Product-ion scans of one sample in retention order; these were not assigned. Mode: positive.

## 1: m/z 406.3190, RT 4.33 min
**large [>25%]** 112.0716, 127.0748
**small [<25%]** 133.0999, 109.0960, 131.0846, 137.0185, 239.1487, 144.0889, 244.1230, 318.0768, 124.0735, 167.0807, 217.0210, 253.8372

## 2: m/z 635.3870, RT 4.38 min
**large [>25%]** 133.1022, 575.3148, 119.0856, 105.0691, 145.1050, 159.1168, 121.0968, 185.1340, 147.1133, 117.0691, 109.1024, 201.1627, 131.0916, 143.0861

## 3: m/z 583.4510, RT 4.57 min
**large [>25%]** 157.0997, 119.0856, 145.1001, 105.0670, 143.0861, 171.1169, 121.1013, 169.0995, 183.1155, 133.0999, 209.1305, 107.0836, 165.0926, 131.0846

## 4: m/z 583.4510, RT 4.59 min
**large [>25%]** 119.0834, 157.0997, 145.1001, 143.0837, 131.0846, 105.0670, 169.0995, 209.1335, 165.0899, 171.1169, 183.1128, 121.0991, 133.0975, 173.1329

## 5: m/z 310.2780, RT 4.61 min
**large [>25%]** 100.0733, 114.0929, 128.1055
**small [<25%]** 142.1186, 182.0815, 105.0712, 157.1023, 115.0917, 116.1080, 101.0767, 268.2994, 192.9912, 139.9560, 149.0254

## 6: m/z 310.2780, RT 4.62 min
**large [>25%]** 100.0754, 114.0929
**small [<25%]** 142.1259, 171.1142, 207.0791, 128.1102, 121.1013, 156.1472, 161.0973, 109.1024, 205.0936, 101.0767, 135.0473, 134.1168

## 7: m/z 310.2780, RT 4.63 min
**large [>25%]** 114.0842, 100.0733, 128.1102, 116.1036
**small [<25%]** 248.1129, 129.0730, 168.0846, 146.1074, 185.0922, 297.1159, 151.0479, 121.1104, 179.0872, 111.0796

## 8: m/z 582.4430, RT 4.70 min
**large [>25%]** 157.1049, 119.0856, 145.1026, 143.0837, 105.0691, 165.0926, 183.1155, 131.0846, 171.1196, 209.1364, 207.1174, 159.1168, 133.1022, 121.0968

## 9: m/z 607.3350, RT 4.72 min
**large [>25%]** 547.2742
**small [<25%]** 548.2750, 461.2320, 460.2262

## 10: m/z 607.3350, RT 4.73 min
**large [>25%]** 547.2742
**small [<25%]** 548.2750, 461.2320, 460.2262

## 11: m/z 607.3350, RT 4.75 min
**large [>25%]** 547.2742
**small [<25%]** 548.2750, 461.2364, 460.2218

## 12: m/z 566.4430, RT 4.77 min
**large [>25%]** 119.0856, 157.0997, 145.1001, 105.0691, 133.0999, 143.0861, 131.0846, 107.0836, 159.1168, 171.1142, 209.1305, 169.0995, 207.1174
**small [<25%]** 183.1183

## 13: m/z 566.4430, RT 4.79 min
**large [>25%]** 119.0856, 157.1023, 145.1001, 133.1022, 105.0691, 143.0837, 131.0846, 171.1169, 107.0836, 209.1335, 159.1168, 207.1204, 183.1155, 221.1336

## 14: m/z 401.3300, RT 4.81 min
**large [>25%]** 105.0670, 107.0836, 157.1023, 145.1001, 109.1024, 175.1092, 159.1168, 147.1207, 119.0901, 131.0869, 133.1022, 135.1163, 121.1036, 143.0837

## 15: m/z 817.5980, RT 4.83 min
**large [>25%]** 515.2606, 543.2943
**small [<25%]** 516.2643, 544.2914, 243.0851

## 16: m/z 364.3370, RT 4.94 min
**large [>25%]** 107.0879, 100.0754, 109.1003, 121.0991, 111.0839, 114.0907, 105.0712, 135.1163, 149.1303, 131.0869, 125.1012, 145.1050
**small [<25%]** 123.1204, 119.0856

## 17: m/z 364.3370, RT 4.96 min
**large [>25%]** 107.0858, 109.1024, 121.1013, 100.0754, 111.0774, 114.0929, 125.0966, 135.1163, 105.0691
**small [<25%]** 122.1054, 149.1303, 139.1173, 145.1026, 108.0875

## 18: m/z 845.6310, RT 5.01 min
**large [>25%]** 517.2783
**small [<25%]** 569.3039, 518.2839, 570.3149

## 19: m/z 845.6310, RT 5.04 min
**large [>25%]** 517.2783
**small [<25%]** 569.3088, 518.2792

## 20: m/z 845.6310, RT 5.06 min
**large [>25%]** 517.2783
**small [<25%]** 569.3088, 518.2792

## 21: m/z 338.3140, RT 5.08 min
**large [>25%]** 107.0815, 121.1013, 109.1045, 114.0907, 111.0796, 135.1115, 100.0754, 141.0668
**small [<25%]** 296.3299, 194.1384, 251.1809, 125.1012, 163.1398, 105.0691

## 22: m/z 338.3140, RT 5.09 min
**large [>25%]** 107.0858, 121.1036, 114.0885, 100.0754, 109.1045, 111.0796
**small [<25%]** 135.1187, 125.0898, 105.0733, 150.1364, 149.1253, 123.1181, 112.0824, 296.3194

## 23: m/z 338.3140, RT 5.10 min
**large [>25%]** 107.0836, 111.0774, 100.0754, 109.1003, 105.0712, 121.1013, 125.0989, 135.1210
**small [<25%]** 114.0929, 122.0986, 123.1204, 296.3299, 149.1403, 229.0563

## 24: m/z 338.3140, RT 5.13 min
**large [>25%]** 107.0815, 111.0796, 100.0754, 114.0907, 135.1163, 121.1036, 105.0712, 109.1003, 149.1303, 108.0896, 123.1181
**small [<25%]** 157.1023, 125.0920, 128.1519

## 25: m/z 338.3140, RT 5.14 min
**large [>25%]** 111.0796, 107.0836, 100.0754, 121.0991, 128.1148, 109.1003, 139.1052, 135.1139, 105.0670, 125.0920
**small [<25%]** 108.0896, 141.0109, 182.0898, 112.0781

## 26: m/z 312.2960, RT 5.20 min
**large [>25%]** 116.1058, 130.1236, 102.0872, 100.0754, 106.0676, 144.1307
**small [<25%]** 139.0666, 282.1269, 119.0811, 123.1159, 109.1131, 117.1089, 157.0997, 182.0842

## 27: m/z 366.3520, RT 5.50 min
**large [>25%]** 284.2927
**small [<25%]** 285.2941, 102.0893, 116.1058

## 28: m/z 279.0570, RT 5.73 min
**large [>25%]** 201.0466
**small [<25%]** 173.0521, 171.0366, 128.0592, 202.0516, 183.0380

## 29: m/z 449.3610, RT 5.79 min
**large [>25%]** 149.0229, 150.0262
**small [<25%]** 121.0293, 122.0376, 405.1178, 406.2346, 158.9774, 433.3503, 108.9059, 226.1639, 302.3016, 136.0860, 151.0278, 269.1446

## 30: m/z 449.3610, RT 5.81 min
**large [>25%]** 149.0254, 150.0262, 155.0726
**small [<25%]** 137.0999, 112.0760, 218.8696, 119.0856, 133.0999, 229.1988, 404.3152, 121.0293, 336.1638, 135.0021, 265.1350

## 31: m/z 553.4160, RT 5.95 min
**large [>25%]** 551.6242, 299.3596, 313.1841, 300.3588, 311.2968
**small [<25%]** 312.1783, 298.3516, 471.3540, 233.0809, 296.2067, 386.1903, 514.1790, 553.4133, 296.3299

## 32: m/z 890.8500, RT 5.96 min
**large [>25%]** 571.4785, 313.2710, 161.1337, 572.4816, 131.0893, 105.0670, 119.0856
**small [<25%]** 173.1329, 201.1627, 159.1142, 597.4811, 133.0975, 145.1001, 117.0691

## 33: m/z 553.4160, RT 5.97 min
**large [>25%]** 551.6386, 313.1768, 299.3526, 298.3374, 107.9663, 314.1770, 300.3517, 220.1367
**small [<25%]** 431.1722, 471.3363, 159.1142, 119.0856, 128.0662, 210.1467

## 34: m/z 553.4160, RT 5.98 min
**large [>25%]** 551.6290, 313.1768, 300.3659, 299.3526
**small [<25%]** 116.9894, 109.1003, 158.9671, 297.3381, 314.1879, 207.0909, 298.3410, 269.2252, 106.9461, 119.0767

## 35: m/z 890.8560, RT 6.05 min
**large [>25%]** 571.4736, 313.2746, 161.1363, 119.0856
**small [<25%]** 597.4911, 145.1001, 572.4767, 201.1685, 105.0691, 131.0846, 133.0999, 121.0991, 159.1168, 617.4554

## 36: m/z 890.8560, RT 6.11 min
**large [>25%]** 571.4736, 313.2782, 161.1337, 119.0856
**small [<25%]** 105.0712, 133.0999, 159.1168, 201.1656, 597.5011, 572.4718, 131.0846, 121.0991, 117.0735, 109.1003

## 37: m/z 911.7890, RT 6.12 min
**large [>25%]** 128.9127, 826.5450, 147.1207, 159.1168, 130.1212, 223.1585, 556.2279, 103.0819, 485.3515, 123.9368, 620.5098, 825.5571, 201.1801, 127.8879

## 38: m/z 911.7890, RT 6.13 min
**large [>25%]** 133.0999, 105.0712, 621.4785, 195.1232, 383.9619, 845.6603, 319.2493, 123.1181, 639.4283, 825.5688, 163.1110, 865.6261, 402.2648, 353.2148

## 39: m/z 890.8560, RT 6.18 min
**large [>25%]** 571.4736, 313.2746, 119.0834, 161.1311
**small [<25%]** 572.4767, 201.1627, 159.1168, 597.4961, 131.0846, 105.0670, 145.1001, 133.1022, 117.0691, 617.4554

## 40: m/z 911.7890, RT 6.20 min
**large [>25%]** 319.2310, 602.4577, 361.2391, 313.2601, 243.9536, 139.0715, 563.3344, 282.9901, 722.6550, 521.3021, 655.4841, 362.2470, 226.9554, 579.4347

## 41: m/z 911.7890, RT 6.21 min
**large [>25%]** 319.2310, 577.5548, 845.6425, 257.1699, 173.1383, 239.2500, 578.5485, 462.3928, 463.0750, 129.0730, 109.1067, 447.7451, 431.3762, 629.4971

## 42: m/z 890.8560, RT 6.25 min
**large [>25%]** 571.4736, 313.2710, 161.1311, 119.0878
**small [<25%]** 131.0846, 597.4911, 133.0999, 201.1627, 105.0712, 572.4816, 159.1168, 117.0691, 145.0976, 147.1158

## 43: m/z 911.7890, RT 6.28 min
**large [>25%]** 577.4958, 845.6425, 109.0981, 633.2811, 277.2235, 599.5334, 226.9431, 169.0995, 557.2224, 129.0707, 319.2200, 655.4841, 498.2057, 637.3708

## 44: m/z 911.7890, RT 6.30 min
**large [>25%]** 319.2200, 893.6796, 440.9650, 577.5352, 827.6925, 109.1024, 601.2480, 844.6610, 657.4973, 631.4957, 552.5088, 505.8571, 185.1507, 226.9462

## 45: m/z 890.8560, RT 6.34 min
**large [>25%]** 571.4687, 313.2746, 161.1337, 119.0856, 572.4718
**small [<25%]** 131.0869, 159.1168, 597.4861, 201.1656, 133.1022, 105.0670, 145.1001, 121.0991, 117.0691

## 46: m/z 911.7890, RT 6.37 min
**large [>25%]** 243.9568, 335.2303, 577.5106, 319.2200, 557.2514, 123.1181, 631.4751, 253.9643, 305.2293, 342.2988, 406.3130, 524.4648, 601.2631, 845.6425

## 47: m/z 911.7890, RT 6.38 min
**large [>25%]** 243.9440, 319.2200, 226.9554, 313.2710, 301.2211, 314.2532, 657.5130, 845.6722, 578.5239, 613.4911, 757.5647, 631.3723, 255.1820, 334.1822

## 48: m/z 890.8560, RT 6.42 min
**large [>25%]** 571.4736, 313.2746, 161.1311, 119.0856
**small [<25%]** 201.1627, 572.4718, 597.4811, 159.1168, 105.0712, 133.0999, 131.0869, 145.1026, 617.4606, 117.0691

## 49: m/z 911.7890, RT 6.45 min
**large [>25%]** 557.2755, 551.5233, 577.5302, 257.1895, 161.0947, 226.9493, 299.0800, 291.2308, 113.1398, 319.2273, 127.1440, 189.1252, 239.0981, 385.9330

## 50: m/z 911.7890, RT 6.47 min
**large [>25%]** 141.0717, 364.9937, 557.2514, 602.2368, 559.2528, 603.2162, 828.7112, 283.2036, 184.2164, 257.2617, 319.2346, 123.1136, 197.1319, 171.1276

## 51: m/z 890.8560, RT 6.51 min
**large [>25%]** 571.4736, 313.2746, 161.1311
**small [<25%]** 572.4767, 119.0856, 159.1168, 131.0846, 597.4861, 105.0691, 201.1627, 133.1022, 121.1013, 109.1003, 145.1026

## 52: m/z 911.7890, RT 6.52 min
**large [>25%]** 319.2200, 601.2329, 609.4283, 557.2514, 157.1049, 226.9523, 213.1710, 713.4987, 260.9306, 203.0709, 121.1059, 593.4568, 385.1375, 173.1248

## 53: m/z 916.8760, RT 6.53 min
**large [>25%]** 597.4861, 339.2922, 161.1337, 313.2710, 201.1627, 598.4968, 119.0834
**small [<25%]** 131.0869, 105.0691, 159.1116, 117.0691, 145.1050, 623.4949, 267.2146

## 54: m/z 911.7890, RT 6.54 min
**large [>25%]** 299.2075, 139.1173, 319.2346, 878.6960, 157.1023, 226.9493, 215.1412, 239.2341, 909.6351, 855.5124, 365.2205, 243.1681, 621.5449, 523.4813

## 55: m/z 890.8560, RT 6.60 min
**large [>25%]** 571.4736, 313.2746, 161.1337
**small [<25%]** 119.0856, 572.4767, 597.4811, 131.0846, 201.1656, 105.0670, 159.1142, 133.0999, 145.1001, 617.4606, 117.0691

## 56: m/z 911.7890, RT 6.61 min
**large [>25%]** 577.5302, 319.2200, 321.2228, 603.9954, 301.2247, 503.9858, 113.0615, 186.1459, 243.9344, 215.9854, 277.2304, 633.2811, 667.3395, 783.4223

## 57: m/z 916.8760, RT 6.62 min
**large [>25%]** 597.4861, 339.2884, 119.0834, 598.4868, 131.0846, 105.0712
**small [<25%]** 161.1337, 201.1714, 313.2710, 159.1168, 133.0999, 623.4949, 145.0976, 121.1013

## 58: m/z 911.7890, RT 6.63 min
**large [>25%]** 845.6306, 633.2656, 892.7134, 577.5056, 895.7299, 690.5729, 556.2424, 771.6409, 226.9647, 418.9435, 759.5483, 213.1650, 508.1237, 566.5490

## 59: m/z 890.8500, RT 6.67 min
**large [>25%]** 571.4736, 313.2710, 161.1337
**small [<25%]** 119.0834, 572.4767, 597.4861, 105.0670, 201.1627, 159.1142, 133.0975, 131.0846, 145.1001, 173.1302, 117.0691

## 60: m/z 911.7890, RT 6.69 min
**large [>25%]** 577.5204, 319.2310, 123.1181, 277.2167, 405.2950, 167.0755, 629.4612, 313.2746, 216.9185, 289.1605, 218.9029, 283.2105, 440.3594, 150.0412

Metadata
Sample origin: Gambierdiscus balechii
Study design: Three Gambierdiscus strains from the Philippines were compared for secondary metabolite diversity and 44-methylgambierone production using untargeted UPLC-MS/MS and molecular networking. The design compares two species and strains, with culture replicates injected in DDA mode.
Material: dinoflagellate cell extract
Strain: Gtox112513
Method: DDA UPLC-HRMS/MS
Project: Global mass spectrometric analysis reveals chemical diversity of secondary metabolites and 44-methylgambierone production in Philippine Gambierdiscus strains
MassIVE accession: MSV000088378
